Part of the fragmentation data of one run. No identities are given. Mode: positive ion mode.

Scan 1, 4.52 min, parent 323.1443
strong (>30%): 287.127 305.139 323.148
medium (5-30%): 156.102 269.115
weak (<5%): 95.084 113.096 120.044 174.099 175.072 207.068 259.134 261.144 305.057

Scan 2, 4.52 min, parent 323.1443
strong (>30%): 287.128
medium (5-30%): 93.066 95.084 109.100 173.133 175.039 189.055 193.048 203.033 209.041 269.116 277.056 305.133 323.145

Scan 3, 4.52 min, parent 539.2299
strong (>30%): 539.237
medium (5-30%): 150.094 182.079 183.117 189.102 260.126 340.154 358.163 363.112 402.210 430.205 448.211 498.164 521.227

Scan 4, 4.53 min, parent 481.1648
strong (>30%): 183.092 186.078 191.081 401.159 446.156 481.170
medium (5-30%): 192.085 211.087 255.077 255.111 357.135 383.150 445.150 463.162

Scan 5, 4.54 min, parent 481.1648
strong (>30%): 183.092 186.079 191.081
medium (5-30%): 173.071 197.071 199.088 211.086 227.081 255.114 256.084 273.088 446.158 463.158
weak (<5%): 409.128

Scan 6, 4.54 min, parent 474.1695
strong (>30%): 456.165
medium (5-30%): 438.155 474.175

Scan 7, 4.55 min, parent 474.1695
strong (>30%): 438.154 456.164
medium (5-30%): 183.092 217.096 229.096 238.060 240.076 371.113 392.152 410.160 420.143
weak (<5%): 182.041 214.062 397.127

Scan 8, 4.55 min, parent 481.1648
strong (>30%): 183.092 191.081 211.087 401.160 445.148 446.159
medium (5-30%): 186.080 273.089 330.125 357.135 383.145 401.125 402.161 463.158

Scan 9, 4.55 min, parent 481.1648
strong (>30%): 183.091 191.081
medium (5-30%): 147.054 173.070 186.078 199.086 211.086 213.100 227.080 256.084 273.085 355.155 383.151 463.160

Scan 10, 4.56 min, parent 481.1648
strong (>30%): 173.071 183.092
medium (5-30%): 130.064 156.081 158.060 158.082 166.063 171.091 185.109 186.080 189.064 197.070 199.086 210.078

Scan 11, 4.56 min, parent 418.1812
strong (>30%): 350.124 418.187
medium (5-30%): 69.069 191.057 192.063 193.070 333.098
weak (<5%): 107.048 154.088 163.062 332.081

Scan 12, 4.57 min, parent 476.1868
strong (>30%): 213.103 440.172 458.183
medium (5-30%): 228.077 476.192

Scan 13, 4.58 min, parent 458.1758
strong (>30%): 213.102 440.171 458.181
medium (5-30%): 228.077
weak (<5%): 185.106 201.102

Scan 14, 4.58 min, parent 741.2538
strong (>30%): 591.197 666.232
medium (5-30%): 151.082 234.114 667.230
weak (<5%): 234.211 254.100 287.101 444.313 484.156 648.227 665.223 667.025 705.244

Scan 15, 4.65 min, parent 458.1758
strong (>30%): 213.102 440.171 458.182
medium (5-30%): 228.077

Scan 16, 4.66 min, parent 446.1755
strong (>30%): 171.092
medium (5-30%): 188.082 199.087 230.093
weak (<5%): 144.081 169.075

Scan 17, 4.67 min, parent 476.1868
strong (>30%): 213.103 440.172 458.183
medium (5-30%): 228.076 476.192

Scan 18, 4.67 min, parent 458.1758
strong (>30%): 213.102 440.171 458.182
medium (5-30%): 228.077
weak (<5%): 185.108

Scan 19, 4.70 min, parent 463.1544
strong (>30%): 445.151
medium (5-30%): 199.087 229.061 257.092 383.150 427.140

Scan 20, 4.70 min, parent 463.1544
strong (>30%): 199.087 229.097 257.092
medium (5-30%): 171.092 229.061 241.060 355.156 383.150 445.151
weak (<5%): 189.066 399.144 427.140

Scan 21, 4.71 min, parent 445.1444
strong (>30%): 445.151
medium (5-30%): 199.086 229.060 257.092 383.148 427.138
weak (<5%): 173.070 185.108 211.088 229.098 241.062 299.103 355.155 428.170

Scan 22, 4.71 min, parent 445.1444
strong (>30%): 199.087 229.097 257.092
medium (5-30%): 171.093 189.066 229.061 241.061 355.154 383.149
weak (<5%): 169.076 185.107 259.070 399.146 427.139

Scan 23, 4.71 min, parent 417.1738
strong (>30%): 348.109 417.179
medium (5-30%): 349.116 374.160 386.162
weak (<5%): 214.073 256.133 332.090 358.166 385.153 402.153

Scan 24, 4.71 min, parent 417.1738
strong (>30%): 332.091 348.109
medium (5-30%): 204.050 256.133 277.107 289.071 305.103 316.083 317.092 349.117 374.161 386.161 402.155 417.178

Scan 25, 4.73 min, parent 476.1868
strong (>30%): 213.103 440.172 458.182
medium (5-30%): 228.076 476.193

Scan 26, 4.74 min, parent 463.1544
strong (>30%): 445.151
medium (5-30%): 199.086 229.061 257.092 383.149 427.138
weak (<5%): 446.154

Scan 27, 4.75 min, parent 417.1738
strong (>30%): 348.109 417.180
medium (5-30%): 349.116 374.161
weak (<5%): 256.134 289.071 317.090 332.089 350.124 358.165 385.152 386.163 402.156

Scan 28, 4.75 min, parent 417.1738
strong (>30%): 348.109
medium (5-30%): 204.052 289.072 305.103 316.081 317.088 332.090 333.095 349.116 358.167 374.160 386.162 402.154 417.178

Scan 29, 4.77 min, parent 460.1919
strong (>30%): 213.102
medium (5-30%): 185.107 230.093 424.176 442.186
weak (<5%): 214.105 414.193

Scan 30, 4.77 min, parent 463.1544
strong (>30%): 445.151
medium (5-30%): 199.085 229.061 257.091 383.149 427.139
weak (<5%): 229.096

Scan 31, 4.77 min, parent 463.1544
strong (>30%): 199.086 229.098 257.092
medium (5-30%): 171.092 229.061 241.061 355.155 383.149 399.145 427.140 445.150
weak (<5%): 189.066 213.102 259.071

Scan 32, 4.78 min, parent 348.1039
strong (>30%): 277.107 305.093 316.083 317.090 348.107
medium (5-30%): 169.078 197.069 261.080 274.085 288.086 289.072 289.093 320.115 333.082

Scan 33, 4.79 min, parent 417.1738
strong (>30%): 348.108 417.179
medium (5-30%): 332.090 349.116 386.160
weak (<5%): 214.071 281.126 317.092 342.042 350.125 358.169 374.158 385.153 402.156

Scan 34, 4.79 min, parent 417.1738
strong (>30%): 348.109
medium (5-30%): 277.108 289.072 314.047 316.083 317.089 332.090 333.096 342.042 349.116 374.161 386.161 402.156 417.179

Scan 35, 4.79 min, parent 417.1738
strong (>30%): 261.077 289.072 314.048
medium (5-30%): 81.043 119.023 181.089 196.113 234.090 246.090 260.093 274.085 316.081 317.089 341.035

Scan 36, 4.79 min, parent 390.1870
strong (>30%): 193.072 322.130 390.192
medium (5-30%): 198.127 334.129
weak (<5%): 192.063

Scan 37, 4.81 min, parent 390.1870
strong (>30%): 193.073 322.131
medium (5-30%): 198.127
weak (<5%): 191.056 192.064 334.130

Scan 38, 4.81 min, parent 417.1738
strong (>30%): 348.109 417.179
medium (5-30%): 342.042 349.115 374.160 386.162
weak (<5%): 289.072 316.085 332.088 343.045 350.125 358.164 385.147 402.155

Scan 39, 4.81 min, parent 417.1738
strong (>30%): 348.109
medium (5-30%): 256.132 289.073 305.103 314.047 316.080 317.089 332.089 342.043 349.116 358.164 374.162 386.161 417.178

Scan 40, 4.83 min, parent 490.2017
strong (>30%): 213.103
medium (5-30%): 185.108 228.076 260.103 454.187 472.197

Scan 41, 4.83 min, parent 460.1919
strong (>30%): 213.102 442.187
medium (5-30%): 185.106 199.085 230.093 244.071
weak (<5%): 200.089 201.099 214.103 242.094 424.177

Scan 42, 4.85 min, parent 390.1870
strong (>30%): 193.072 322.129 390.191
medium (5-30%): 198.129 334.130
weak (<5%): 130.065 191.056

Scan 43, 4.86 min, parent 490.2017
strong (>30%): 213.103
medium (5-30%): 185.108 228.076 260.103 454.187 472.198

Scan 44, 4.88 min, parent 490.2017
strong (>30%): 213.103
medium (5-30%): 185.107 228.076 260.103 454.187 472.198

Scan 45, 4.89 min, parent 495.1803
strong (>30%): 197.107 415.176 460.174
medium (5-30%): 191.081 200.094 225.101 269.128 287.102 371.151 397.167 459.166 477.175
weak (<5%): 213.102 416.181

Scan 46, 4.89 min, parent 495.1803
strong (>30%): 197.107
medium (5-30%): 191.081 200.094 213.102 225.102 241.096 269.128 270.100 287.101 397.165 415.176
weak (<5%): 156.080 369.169 460.174

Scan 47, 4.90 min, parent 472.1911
strong (>30%): 213.102
medium (5-30%): 185.107 228.076 260.104 454.181 472.194
weak (<5%): 214.104 440.169

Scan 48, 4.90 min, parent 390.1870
strong (>30%): 193.072 322.129 390.192
medium (5-30%): 69.070 192.065 198.127
weak (<5%): 162.029 168.078 201.161 205.072 323.127 324.222 334.125 350.117

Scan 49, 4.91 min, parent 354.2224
strong (>30%): 62.060 165.054 293.174 354.227
medium (5-30%): 244.104
weak (<5%): 77.041 236.188 295.217 322.991

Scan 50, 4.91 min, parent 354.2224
strong (>30%): 62.060 165.054
medium (5-30%): 293.174
weak (<5%): 275.162 292.026 295.228

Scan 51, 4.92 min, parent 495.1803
strong (>30%): 197.108 415.176 460.174 495.187
medium (5-30%): 191.081 200.094 225.102 269.129 287.103 397.166 459.166 477.176
weak (<5%): 330.125 416.178

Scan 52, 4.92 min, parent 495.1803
strong (>30%): 197.107
medium (5-30%): 191.081 200.095 213.103 225.103 241.097 269.127 270.100 287.103 415.175 460.173
weak (<5%): 227.117 330.122 397.166

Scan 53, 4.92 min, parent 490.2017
strong (>30%): 213.102
medium (5-30%): 185.107 228.076 260.103 454.188 472.198

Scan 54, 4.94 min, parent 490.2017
strong (>30%): 472.197
medium (5-30%): 213.102 490.208
weak (<5%): 228.074 260.102 454.186 473.201

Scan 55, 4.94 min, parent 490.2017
strong (>30%): 213.102
medium (5-30%): 185.107 228.075 454.186 472.195
weak (<5%): 260.102 440.170

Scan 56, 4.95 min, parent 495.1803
strong (>30%): 197.107 415.176 460.173 495.184
medium (5-30%): 191.080 200.095 225.101 231.075 269.126 287.103 397.163 459.165 477.173
weak (<5%): 416.178

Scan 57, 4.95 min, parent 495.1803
strong (>30%): 197.107
medium (5-30%): 191.081 200.093 213.101 225.101 241.096 269.128 270.099 287.102 397.166 415.177 460.173
weak (<5%): 227.115 477.175

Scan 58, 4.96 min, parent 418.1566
strong (>30%): 256.094 418.162
medium (5-30%): 70.065 148.037 217.138
weak (<5%): 174.149 188.069 245.142 311.108 312.109 333.096 349.105 350.123 400.154

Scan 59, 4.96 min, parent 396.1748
strong (>30%): 135.080 163.075 234.112 378.170
medium (5-30%): 43.018 91.053 121.063 181.087 216.103
weak (<5%): 107.049 379.176

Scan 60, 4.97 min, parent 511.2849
strong (>30%): 247.144 265.156 346.213
medium (5-30%): 72.081 219.149 313.155
weak (<5%): 120.081 301.191

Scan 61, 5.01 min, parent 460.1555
strong (>30%): 213.102 230.056 242.056 442.151
medium (5-30%): 201.102 442.185 460.159

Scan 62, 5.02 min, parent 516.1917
strong (>30%): 336.120 418.162 516.198
medium (5-30%): 255.085 256.094 376.151 419.166
weak (<5%): 283.092 297.093 322.106

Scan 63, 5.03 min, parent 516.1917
strong (>30%): 256.092 336.119
medium (5-30%): 148.036 200.070 205.161 226.085 255.087 376.148 418.162
weak (<5%): 84.958 110.975 128.069 238.075 366.134

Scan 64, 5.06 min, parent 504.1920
strong (>30%): 460.209 504.199
medium (5-30%): 204.063 253.156 297.147 302.101 323.126 398.119
weak (<5%): 158.057

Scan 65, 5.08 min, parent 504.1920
strong (>30%): 460.208 504.198
medium (5-30%): 159.118 204.063 253.155 279.135 297.144 323.124 341.133 398.121
weak (<5%): 302.097 354.130 442.198 461.213

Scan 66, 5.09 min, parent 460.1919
strong (>30%): 213.103
medium (5-30%): 185.108 230.093 442.188

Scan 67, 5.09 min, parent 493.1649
strong (>30%): 197.108 225.103 371.150 493.170
medium (5-30%): 213.101 416.148 475.160
weak (<5%): 270.100 287.101 372.151 415.137

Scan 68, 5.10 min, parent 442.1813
strong (>30%): 213.102
medium (5-30%): 185.107 230.092 442.186

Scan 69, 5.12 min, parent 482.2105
strong (>30%): 227.106 255.138 283.133 418.200 446.195 464.205
medium (5-30%): 159.117 182.079 199.113 237.127 239.142 265.121 301.143 482.216

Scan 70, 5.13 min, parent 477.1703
strong (>30%): 213.103 243.114 271.109 397.167 459.167
medium (5-30%): 185.108 229.061 241.061 369.172 441.156
weak (<5%): 259.072 431.171

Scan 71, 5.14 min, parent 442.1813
strong (>30%): 213.103
medium (5-30%): 185.108 230.093 442.187

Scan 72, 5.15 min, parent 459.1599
strong (>30%): 213.103 442.187
medium (5-30%): 229.061 271.108 397.165 441.155
weak (<5%): 230.092 243.112

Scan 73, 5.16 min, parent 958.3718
strong (>30%): 213.102 271.107 459.166
medium (5-30%): 229.061 241.059 243.112 369.170 397.165 441.154 482.182
weak (<5%): 460.169

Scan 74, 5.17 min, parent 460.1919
strong (>30%): 213.103
medium (5-30%): 185.107 230.092 442.187

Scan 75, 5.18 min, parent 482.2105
strong (>30%): 227.106 283.132 418.201 446.196 464.207
medium (5-30%): 159.117 199.111 237.126 239.143 245.117 255.138 265.122 301.143 482.216

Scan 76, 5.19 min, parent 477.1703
strong (>30%): 213.102 243.113 271.108 397.165 459.166
medium (5-30%): 185.107 229.061 241.060 369.170 441.155
weak (<5%): 431.168

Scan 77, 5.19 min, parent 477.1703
strong (>30%): 183.092 185.108 243.113
medium (5-30%): 167.060 182.096 185.071 197.107 199.123 213.066 213.102 225.102 241.061 271.107 369.170

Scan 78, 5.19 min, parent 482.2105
strong (>30%): 227.106 283.133 446.195 464.205
medium (5-30%): 159.117 182.081 237.127 239.142 245.117 255.137 265.122 301.143 418.201 436.211

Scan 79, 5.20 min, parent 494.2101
strong (>30%): 199.112 227.106 245.117 476.206
medium (5-30%): 159.117 201.127 210.103 232.097 250.107 458.195
weak (<5%): 137.059

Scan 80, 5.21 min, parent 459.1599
strong (>30%): 459.167
medium (5-30%): 213.102 214.106 271.107 397.165 441.170 442.187
weak (<5%): 186.108 229.061 230.093 243.112 286.149 369.164 431.167

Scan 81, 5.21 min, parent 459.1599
strong (>30%): 213.102 271.107
medium (5-30%): 185.107 214.105 229.061 230.093 241.061 243.113 369.169 397.165 442.187 459.166
weak (<5%): 259.072 441.156

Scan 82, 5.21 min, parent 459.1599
strong (>30%): 185.107
medium (5-30%): 144.080 168.080 182.096 183.092 186.110 197.108 199.123 213.102 225.101 243.113
weak (<5%): 58.065 167.060 214.105

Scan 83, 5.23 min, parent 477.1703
strong (>30%): 213.102 243.113 271.108
medium (5-30%): 185.107 229.060 241.061 369.170 397.166 441.156 459.166
weak (<5%): 183.091 431.173

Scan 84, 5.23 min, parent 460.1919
strong (>30%): 213.102
medium (5-30%): 185.107 214.105 230.092 442.187
weak (<5%): 414.192

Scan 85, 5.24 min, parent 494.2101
strong (>30%): 199.112 227.106 245.117 476.206
medium (5-30%): 137.059 159.117 201.127 232.097 250.107 458.195 494.217
weak (<5%): 171.117 210.103 217.122

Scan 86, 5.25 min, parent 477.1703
strong (>30%): 213.103 243.112 271.108 397.165 459.165
medium (5-30%): 185.107 229.061 241.061 369.170 441.155
weak (<5%): 189.065 199.122 259.073

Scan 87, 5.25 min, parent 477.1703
strong (>30%): 183.092 185.108 243.113
medium (5-30%): 156.081 168.080 182.096 197.107 199.049 199.123 213.101 225.102 241.061 271.107 369.170

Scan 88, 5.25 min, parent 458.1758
strong (>30%): 213.103 440.172
medium (5-30%): 228.077 458.181

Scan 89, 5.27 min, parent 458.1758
strong (>30%): 213.102 440.171
medium (5-30%): 228.076 458.181

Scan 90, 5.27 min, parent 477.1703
strong (>30%): 213.102 243.112 271.108 459.165
medium (5-30%): 185.107 214.105 229.061 241.060 369.169 397.164 441.154
weak (<5%): 431.165

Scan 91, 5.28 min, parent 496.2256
strong (>30%): 150.091 196.097 227.107 245.117 283.133 460.212 478.222 496.233
medium (5-30%): 159.117 199.112 255.138 265.122 301.143 432.216

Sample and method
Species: Penicillium atrosanguineum
MS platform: 6545 Q-TOF LC/MS
Preparation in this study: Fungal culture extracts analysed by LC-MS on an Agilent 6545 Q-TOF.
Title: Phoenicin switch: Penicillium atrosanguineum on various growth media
